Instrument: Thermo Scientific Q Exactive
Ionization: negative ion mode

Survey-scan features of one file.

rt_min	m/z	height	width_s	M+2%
17.19	280.969	1.3e5	11	-
17.19	492.006	1.3e5	3	-
17.19	328.794	1.2e5	15	-
17.19	142.966	7.2e4	5	-
17.20	411.983	2.6e5	20	-
17.20	565.941	2.3e5	8	-
17.20	778.936	2.2e5	12	-
17.20	573.957	2.1e5	8	-
17.20	82.003	1.9e5	2	-
17.20	592.947	1.8e5	13	-
17.20	435.952	1.8e5	13	-
17.20	650.990	1.5e5	4	-
17.20	736.925	1.2e5	8	-
17.20	578.452	1.0e5	5	-
17.21	577.950	3.7e5	15	-
17.21	536.948	3.1e5	8	-
17.21	287.977	2.8e5	12	-
17.21	606.942	2.8e5	7	-
17.21	860.938	2.5e5	3	-
17.21	329.980	2.0e5	10	-
17.21	770.949	1.5e5	9	-
17.21	283.961	1.4e5	3	-
17.21	756.954	1.3e5	7	-
17.21	640.948	1.2e5	3	-
17.22	475.950	3.9e5	9	-
17.22	181.087	3.1e5	4	-
17.22	99.038	2.9e5	13	-
17.22	121.014	2.2e5	10	-
17.22	682.938	2.2e5	15	-
17.22	487.931	2.1e5	6	-
17.22	180.038	1.8e5	4	-
17.22	227.005	1.7e5	15	-
17.22	838.957	1.7e5	6	-
17.22	595.461	1.7e5	4	-
17.22	155.033	1.6e5	8	-
17.22	101.011	1.4e5	13	-
17.22	247.106	1.4e5	6	-
17.22	942.942	1.3e5	6	-
17.22	728.881	1.2e5	4	-
17.22	611.437	5.8e4	9	-
17.23	495.947	3.3e5	17	-
17.23	602.977	2.8e5	3	-
17.23	712.964	2.7e5	14	-
17.23	512.958	2.4e5	13	-
17.23	517.955	2.3e5	10	-
17.23	764.941	2.3e5	6	-
17.23	568.986	2.2e5	11	-
17.23	826.914	1.6e5	6	-
17.23	118.041	1.4e5	4	-
17.23	464.471	1.3e5	4	-
17.23	328.001	1.2e5	3	-
17.23	401.963	6.2e4	6	-
17.24	553.960	3.8e5	8	-
17.24	569.934	2.4e5	7	-
17.24	404.999	1.7e5	11	-
17.24	705.986	1.6e5	4	-
17.24	630.932	1.4e5	10	-
17.24	508.938	1.3e5	7	-
17.25	410.004	2.2e5	11	-
17.25	484.467	2.0e5	7	-
17.25	541.979	1.7e5	6	-
17.25	236.065	1.2e5	6	-
17.26	120.017	2.6e5	11	-
17.26	753.936	1.5e5	7	-
17.26	447.968	1.1e5	6	-
17.26	811.950	1.1e5	8	-
17.27	224.016	3.6e5	29	-
17.27	140.799	1.7e5	15	-
17.27	794.967	1.7e5	8	-
17.27	655.960	1.6e5	8	-
17.27	552.928	1.1e5	12	-
17.27	610.936	3.5e5	4	-
17.27	558.455	3.3e5	7	-
17.27	845.965	2.7e5	7	-
17.27	263.149	2.5e5	20	-
17.27	454.945	2.3e5	3	-
17.27	606.999	2.1e5	15	-
17.27	660.956	2.0e5	12	-
17.27	137.028	1.7e5	10	-
17.27	329.176	1.2e5	10	-
17.27	682.963	1.1e5	4	-
17.28	717.966	3.2e5	6	-
17.28	562.970	2.5e5	9	-
17.28	729.947	1.8e5	5	-
17.28	198.075	1.2e5	4	-
17.29	442.964	3.3e5	11	-
17.29	346.011	2.9e5	28	-
17.29	140.009	1.6e5	8	-
17.29	264.008	1.5e5	16	-
17.30	692.939	3.4e5	14	-
17.30	734.440	3.1e5	5	-
17.30	396.972	2.3e5	10	-
17.30	180.041	2.2e5	4	-
17.30	619.453	2.0e5	3	-
17.30	640.960	1.4e5	4	-
17.30	203.033	1.4e5	8	-
17.30	534.995	1.3e5	4	-
17.30	222.983	1.3e5	3	-
17.30	566.972	7.1e4	4	-
17.31	741.956	3.0e5	3	-
17.31	138.988	1.5e5	21	-
17.31	115.070	1.3e5	3	-
17.31	141.194	1.3e5	3	-
17.32	651.938	3.8e5	9	-
17.32	374.006	2.2e5	12	-
17.32	696.962	2.0e5	7	-
17.32	410.722	1.7e5	19	-
17.32	265.075	1.6e5	10	-
17.33	525.469	2.9e5	5	-
17.33	428.014	2.8e5	19	-
17.33	98.975	2.6e5	12	-
17.33	857.445	2.6e5	8	-
17.33	223.058	1.1e5	7	-
17.34	340.990	1.8e5	4	-
17.35	308.031	2.7e5	13	-
17.35	751.970	2.1e5	4	-
17.35	744.912	2.0e5	7	-
17.35	573.957	1.4e5	2	-
17.36	623.983	3.6e5	4	-
17.36	823.007	3.2e5	12	-
17.36	344.811	3.2e5	17	-
17.36	705.986	2.1e5	4	-
17.36	533.950	1.6e5	4	-
17.36	430.984	1.4e5	11	-
17.36	155.033	1.4e5	3	-
17.37	587.963	3.4e5	4	-
17.37	592.977	2.7e5	4	-
17.37	604.516	2.5e5	6	-
17.37	604.957	2.4e5	3	-
17.37	823.985	2.3e5	7	-
17.37	550.618	2.1e5	11	-
17.37	452.985	1.6e5	4	-
17.38	676.994	4.0e5	9	-
17.38	689.476	3.9e5	14	-
17.38	648.474	3.8e5	6	-
17.38	599.456	2.8e5	8	-
17.38	770.948	2.7e5	3	-
17.38	681.948	2.5e5	6	-
17.38	517.452	2.0e5	11	-
17.38	775.442	1.8e5	11	-
17.38	898.937	1.7e5	4	-
17.38	143.071	1.6e5	7	-
17.38	722.963	1.5e5	5	-
17.38	682.963	8.5e4	5	-
17.39	950.929	2.9e5	5	-
17.39	968.467	2.5e5	4	-
17.39	813.016	2.2e5	10	-
17.39	664.970	1.6e5	3	-
17.39	283.264	8.0e4	8	-
17.40	816.444	2.8e5	17	-
17.40	171.027	1.9e5	8	-
17.41	615.954	3.3e5	6	-
17.41	939.448	3.3e5	8	-
17.41	183.014	3.2e5	34	-
17.41	390.034	2.8e5	13	-
17.41	561.976	2.7e5	8	-
17.41	692.974	2.6e5	10	-
17.41	262.876	2.6e5	29	-
17.41	82.003	2.3e5	4	-
17.41	389.006	2.1e5	7	-
17.41	897.497	2.0e5	11	-
17.41	629.467	1.9e5	4	-
17.41	636.494	3.7e5	10	-
17.41	770.977	3.7e5	10	-
17.41	633.979	3.6e5	6	-
17.41	551.975	2.9e5	3	-
17.41	756.042	2.6e5	4	-
17.41	956.488	2.5e5	8	-
17.41	659.980	2.5e5	14	-
17.41	292.003	2.5e5	4	-
17.41	697.957	1.9e5	8	-
17.41	582.968	1.8e5	10	-
17.41	652.438	1.7e5	4	-
17.41	137.028	1.7e5	4	-
17.41	945.009	9.0e4	6	-
17.42	903.506	3.7e5	6	-
17.42	210.000	2.5e5	11	-
17.42	962.048	2.4e5	6	-
17.42	979.949	2.3e5	3	-
17.42	636.019	2.1e5	11	-
17.42	811.979	2.0e5	8	-
17.42	157.087	1.8e5	6	-
17.42	932.026	1.7e5	5	-
17.42	756.983	1.6e5	6	-
17.43	938.947	3.9e5	8	-
17.43	714.956	3.4e5	11	-
17.43	248.997	2.5e5	15	-
17.43	674.981	2.4e5	6	-
17.44	644.974	3.7e5	4	-
17.44	511.026	3.6e5	10	-
17.44	927.467	3.6e5	9	-
17.44	642.982	3.4e5	4	-
17.44	944.007	3.3e5	7	-
17.44	669.981	3.3e5	6	-
17.44	603.972	2.9e5	8	-
17.44	344.813	2.8e5	13	-
17.44	758.968	2.6e5	7	-
17.44	898.446	2.5e5	16	-
17.44	619.020	2.4e5	8	-
17.44	546.962	2.2e5	6	-
17.44	563.013	2.0e5	10	-
17.44	905.986	1.9e5	4	-
17.44	701.024	1.7e5	3	-
17.44	212.091	1.5e5	10	-
17.44	426.738	1.5e5	15	-
17.45	955.988	3.8e5	6	-
17.45	868.926	3.8e5	18	-
17.45	862.506	3.7e5	3	-
17.45	345.222	3.5e5	15	-
17.45	493.493	3.3e5	3	-
17.45	521.969	2.7e5	6	-
17.45	534.981	2.0e5	7	-
17.45	685.976	2.0e5	12	-
17.45	741.983	1.9e5	5	-
17.45	629.480	1.6e5	4	-
17.46	669.967	3.8e5	10	-
17.46	942.998	3.0e5	8	-
17.46	478.975	2.8e5	4	-
17.46	782.958	2.7e5	12	-
17.46	562.971	2.6e5	8	-
17.46	492.007	2.5e5	3	-
17.46	551.443	2.5e5	10	-
17.46	390.001	2.2e5	3	-
17.46	82.003	2.2e5	7	-
17.46	121.014	1.8e5	6	-
17.46	307.998	1.0e5	8	-
17.46	404.998	9.4e4	8	-
17.46	492.641	8.6e4	13	-
17.47	635.963	3.5e5	3	-
17.47	677.496	3.3e5	3	-
17.47	730.477	2.8e5	11	-
17.47	742.959	2.7e5	5	-
17.47	560.978	2.6e5	16	-
17.47	648.974	2.4e5	7	-
17.47	396.972	2.3e5	8	-
17.47	550.623	2.2e5	6	-
17.47	602.977	2.0e5	4	-
17.47	909.926	1.8e5	7	-
17.47	881.972	1.8e5	4	-
17.47	510.017	1.8e5	10	-
17.47	660.454	1.3e5	4	-
17.47	87.009	1.0e5	6	-
17.48	966.959	3.6e5	15	-
17.48	824.962	3.2e5	6	-
17.48	541.966	3.0e5	4	-
17.48	486.007	2.8e5	4	-
17.48	582.981	2.8e5	6	-
17.48	710.968	2.7e5	4	-
17.48	413.003	2.6e5	8	-
17.48	365.964	1.9e5	4	-
17.48	705.986	1.7e5	3	-
17.48	427.301	1.6e5	6	-
17.48	411.255	1.5e5	6	-
17.48	118.970	1.4e5	6	-
17.49	836.977	3.7e5	4	-
17.49	664.984	3.4e5	3	-
17.49	181.087	3.2e5	13	-
17.49	554.016	3.2e5	14	-
17.49	676.965	3.1e5	7	-
17.49	345.220	2.8e5	20	-
17.49	124.002	2.7e5	10	-
17.49	225.995	2.5e5	6	-
17.49	918.980	2.3e5	7	-
17.49	751.970	2.2e5	3	-
17.49	660.956	1.9e5	5	-
17.49	563.957	1.9e5	7	-
17.49	141.124	1.6e5	24	-
17.49	141.045	1.6e5	4	-
17.49	155.033	1.4e5	5	-
17.50	322.001	2.1e5	3	-
17.50	140.799	1.7e5	5	-
17.51	141.041	2.8e5	7	-
17.51	778.936	1.7e5	4	-
17.51	180.038	1.5e5	7	-
17.51	197.049	1.5e5	3	-
17.51	573.956	1.4e5	3	-
17.51	141.235	1.3e5	5	-
17.51	140.009	1.2e5	5	-
17.52	475.950	3.2e5	7	-
17.52	517.955	2.5e5	6	-
17.52	606.942	2.1e5	5	-
17.52	410.004	2.1e5	6	-
17.52	569.934	2.0e5	3	-
17.52	180.042	1.7e5	3	-
17.52	141.053	1.7e5	3	-
17.52	140.984	1.6e5	24	-
17.52	322.996	1.4e5	4	-
17.52	452.985	1.2e5	4	-
17.52	137.028	1.1e5	2	-
17.52	590.941	7.4e4	5	-
17.53	614.929	3.1e5	4	-
17.53	528.932	2.9e5	5	-
17.53	181.087	2.8e5	7	-
17.53	495.947	2.6e5	4	-
17.53	548.957	2.6e5	5	-
17.53	553.959	2.1e5	2	-
17.53	380.935	1.5e5	5	-
17.53	264.008	1.4e5	7	-
17.53	568.986	1.3e5	4	-
17.53	674.951	1.1e5	4	-
17.53	329.176	1.1e5	8	-
17.53	361.993	1.0e5	4	-
17.53	84.991	9.4e4	5	-
17.54	466.954	3.1e5	6	-
17.54	99.038	2.9e5	10	-
17.54	630.960	2.4e5	5	-
17.54	180.932	2.4e5	6	-
17.54	532.926	2.3e5	3	-
17.54	263.150	1.7e5	5	-
17.54	454.945	1.5e5	2	-
17.54	638.890	1.2e5	3	-
17.54	328.001	1.1e5	4	-
17.54	492.907	1.1e5	5	-
17.54	508.938	1.1e5	4	-
17.55	196.994	3.8e5	3	-
17.55	196.983	2.3e5	8	-
17.55	533.986	1.9e5	4	-
17.55	245.997	1.7e5	5	-
17.55	578.952	1.6e5	5	-
17.55	470.925	1.6e5	5	-
17.55	524.939	1.3e5	3	-
17.55	328.795	1.1e5	8	-
17.55	728.882	9.3e4	3	-
17.55	533.977	7.1e4	6	-
17.56	384.951	3.2e5	6	-
17.56	232.979	2.4e5	3	-
17.56	450.923	2.0e5	5	-
17.56	232.925	2.0e5	3	-
17.56	96.977	2.0e5	3	-
17.56	662.909	1.8e5	4	-
17.56	518.931	1.7e5	6	-
17.56	388.922	1.7e5	7	-
17.56	580.906	1.7e5	5	-
17.56	451.975	1.6e5	3	-
17.56	173.957	1.5e5	3	-
17.56	600.934	1.5e5	4	-
17.56	426.935	1.1e5	2	-
17.56	604.867	9.9e4	2	-
17.56	572.918	9.7e4	2	-
17.56	74.024	8.9e4	4	-
17.56	242.965	8.2e4	11	-
17.56	542.893	7.6e4	5	-
17.56	362.988	7.3e4	4	-
17.56	302.948	3.5e5	7	-
17.56	101.981	3.4e5	3	-
17.56	76.970	2.7e5	5	-
17.56	330.964	2.5e5	8	-
17.56	436.928	2.4e5	6	-
17.56	232.966	2.2e5	6	-
17.56	329.980	2.0e5	6	-
17.56	305.192	1.9e5	3	-
17.56	564.874	1.7e5	3	-
17.56	498.903	1.4e5	5	-
17.56	369.973	1.3e5	4	-
17.56	410.904	1.3e5	5	-
17.56	370.981	1.2e5	4	-
17.56	261.979	9.9e4	9	-
17.56	435.944	8.4e4	5	-
17.56	474.884	8.0e4	4	-
17.56	402.917	7.1e4	6	-
17.56	264.953	7.0e4	5	-
17.56	346.957	6.9e4	5	-
17.56	354.961	6.8e4	3	-
17.57	130.060	1.9e5	12	-
17.57	117.929	1.2e5	12	-
17.57	99.926	6.4e4	6	-
17.57	142.975	4.9e4	6	-
17.58	158.939	1.9e5	4	-
17.58	96.939	1.3e5	3	-
17.58	82.003	8.6e4	3	-
17.58	141.194	7.2e4	3	-
17.58	176.044	6.9e4	23	-
17.58	178.980	6.3e4	14	-
17.58	520.911	6.3e4	5	-
17.58	322.950	6.2e4	5	-
17.58	138.971	5.2e4	8	-
17.58	556.887	4.9e4	5	-
17.59	220.945	3.9e5	10	-
17.59	306.919	2.1e5	10	-
17.59	416.899	1.9e5	6	-
17.59	354.925	1.8e5	6	-
17.59	482.871	1.2e5	5	-
17.59	164.978	1.2e5	7	-
17.59	244.906	1.2e5	9	-
17.59	312.915	1.0e5	5	-
17.59	438.907	9.5e4	6	-
17.59	412.883	7.9e4	6	-
17.59	247.976	7.4e4	7	-
17.59	114.934	7.1e4	10	-
17.59	155.065	6.6e4	10	-
17.59	284.962	6.1e4	7	-
17.59	116.080	4.3e4	6	-
17.60	144.975	4.0e5	18	-
17.60	76.970	3.2e5	5	-
17.60	400.868	2.1e5	9	-
17.60	286.917	2.1e5	11	-
17.60	140.993	1.2e5	9	-
17.60	141.033	1.1e5	5	-
17.60	182.989	9.8e4	16	-
17.60	506.832	7.3e4	6	-
